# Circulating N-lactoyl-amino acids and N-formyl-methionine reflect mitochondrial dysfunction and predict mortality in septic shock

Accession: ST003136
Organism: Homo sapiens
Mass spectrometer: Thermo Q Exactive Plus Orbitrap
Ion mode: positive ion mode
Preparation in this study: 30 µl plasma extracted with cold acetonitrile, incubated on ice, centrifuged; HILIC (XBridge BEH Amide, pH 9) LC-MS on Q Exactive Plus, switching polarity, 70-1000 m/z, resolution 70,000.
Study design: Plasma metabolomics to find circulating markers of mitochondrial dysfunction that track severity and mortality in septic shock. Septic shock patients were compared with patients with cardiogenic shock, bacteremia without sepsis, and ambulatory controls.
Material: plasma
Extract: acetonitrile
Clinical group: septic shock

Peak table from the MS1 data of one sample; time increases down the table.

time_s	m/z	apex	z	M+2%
90	820.583	5.7e5	1	-
90	174.149	4.2e5	-	-
90	88.288	3.4e5	-	-
90	822.597	3.3e5	-	-
90	383.206	2.2e5	-	-
91	86.726	6.0e5	-	-
91	754.538	5.7e5	1	-
91	792.552	5.6e5	1	-
91	86.096	4.4e5	-	-
91	750.543	3.8e5	-	-
91	748.526	3.2e5	-	-
91	85.397	2.8e5	-	-
91	815.629	2.5e5	-	-
91	152.064	2.4e5	-	-
91	195.639	2.3e5	-	-
91	776.558	2.1e5	-	-
91	791.540	1.6e5	-	-
91	878.697	1.4e5	-	-
93	87.286	8.8e5	-	-
93	98.984	7.8e5	-	-
93	82.052	4.9e5	-	-
93	111.043	2.8e5	-	-
93	193.097	1.7e5	-	-
93	129.042	1.6e5	-	-
94	764.522	1.2e6	1	-
94	125.000	1.0e6	-	-
94	766.536	8.5e5	1	-
94	86.948	5.5e5	-	-
94	84.060	3.3e5	-	-
94	98.047	3.3e5	-	-
94	189.639	2.9e5	-	-
94	90.289	2.2e5	-	-
94	214.053	2.2e5	-	-
94	800.613	1.9e5	-	-
94	825.653	1.3e5	-	-
95	740.522	1.0e6	1	-
95	87.510	9.9e5	-	-
95	716.522	7.5e5	1	-
95	137.071	7.0e5	-	-
95	742.537	5.0e5	1	-
95	718.573	4.6e5	1	-
95	772.619	4.4e5	1	-
95	84.731	3.8e5	-	-
95	135.101	3.7e5	-	-
95	81.393	3.6e5	-	-
95	720.588	3.4e5	-	-
95	752.558	3.4e5	1	-
95	724.527	3.0e5	-	-
95	720.552	2.4e5	-	-
95	130.065	2.2e5	-	-
95	211.144	2.1e5	-	-
95	431.315	2.0e5	-	-
95	81.617	1.6e5	-	-
95	111.117	1.5e5	-	-
96	268.154	4.4e5	-	-
96	718.537	4.2e5	-	-
96	72.081	3.4e5	-	-
96	798.563	3.2e5	-	-
96	196.085	3.0e5	-	-
96	90.091	2.4e5	-	-
96	772.548	2.1e5	-	-
96	319.190	1.7e5	-	-
96	87.622	1.5e5	-	-
96	329.232	1.5e5	-	-
96	143.107	1.4e5	-	-
96	245.138	1.4e5	-	-
97	463.214	9.1e5	-	-
97	428.375	8.4e5	1	-
97	199.108	7.0e5	-	-
97	575.255	5.7e5	-	-
97	464.386	5.4e5	-	-
97	149.023	5.3e5	-	-
97	774.562	5.2e5	1	-
97	477.230	4.9e5	-	-
97	776.579	4.7e5	1	-
97	185.117	4.2e5	-	-
97	422.326	3.1e5	-	-
97	354.263	2.6e5	-	-
97	448.342	2.5e5	-	-
97	218.121	2.4e5	-	-
97	479.209	2.2e5	-	-
97	414.357	2.0e5	-	-
97	123.055	1.8e5	-	-
97	140.011	1.5e5	-	-
97	262.165	1.5e5	-	-
97	300.076	1.4e5	-	-
97	170.056	1.4e5	-	-
98	813.681	1.2e6	1	-
98	785.649	1.1e6	1	-
98	394.295	1.0e6	1	-
98	396.311	9.2e5	-	-
98	757.621	7.4e5	-	-
98	809.650	7.2e5	1	-
98	673.527	6.5e5	1	-
98	727.574	5.6e5	-	-
98	136.076	5.0e5	-	-
98	151.099	4.9e5	-	-
98	627.534	4.8e5	1	-
98	904.590	4.0e5	1	-
98	328.248	3.9e5	-	-
